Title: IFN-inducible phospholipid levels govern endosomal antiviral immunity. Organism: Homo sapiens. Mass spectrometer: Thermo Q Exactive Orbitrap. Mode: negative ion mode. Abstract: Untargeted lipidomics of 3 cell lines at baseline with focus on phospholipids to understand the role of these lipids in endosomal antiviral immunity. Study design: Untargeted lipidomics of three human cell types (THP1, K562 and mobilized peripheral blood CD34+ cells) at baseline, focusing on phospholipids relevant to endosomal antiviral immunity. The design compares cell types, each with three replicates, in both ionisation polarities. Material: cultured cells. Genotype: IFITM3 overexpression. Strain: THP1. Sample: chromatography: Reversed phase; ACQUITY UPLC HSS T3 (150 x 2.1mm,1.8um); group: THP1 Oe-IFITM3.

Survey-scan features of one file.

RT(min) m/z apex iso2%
13.86 804.5791 9.7e6 14
13.86 818.5948 4.1e6 13
13.86 724.5314 2.5e6 11
13.86 788.5844 9.7e5 -
13.86 886.5828 5.7e5 16
13.86 794.5500 2.9e5 -
13.86 889.5543 1.1e5 -
13.89 821.5695 9.7e5 -
13.89 778.5634 8.1e5 27
13.89 900.5974 1.6e5 13
13.91 898.5825 2.1e5 -
13.93 802.6002 4.0e5 -
13.93 807.5887 2.7e5 -
13.93 381.3749 2.6e5 -
13.93 748.5573 1.2e5 -
13.95 1476.1066 1.1e5 40
13.98 795.5540 2.0e5 -
13.98 784.5153 2.0e5 12
13.98 798.5297 1.5e5 -
14.00 716.5264 4.8e6 11
14.00 775.6006 2.3e5 -
14.00 779.5224 1.2e5 -
14.00 690.5106 1.2e5 -
14.02 801.5054 1.1e5 -
14.05 814.6000 2.5e5 -
14.07 825.5488 1.1e5 -
14.09 742.5422 6.1e6 13
14.09 810.5311 2.6e5 -
14.09 792.5820 2.2e5 -
14.09 805.5414 1.5e5 -
14.11 686.5155 3.4e5 -
14.14 824.5456 2.2e5 -
14.14 827.5208 1.4e5 -
14.21 712.5317 2.8e5 -
14.23 856.6100 1.6e5 -
14.28 768.5581 7.8e5 15
14.32 750.5468 2.9e6 -
14.32 776.5611 1.9e6 -
14.32 835.5257 1.1e5 -
14.34 832.5518 1.4e5 -
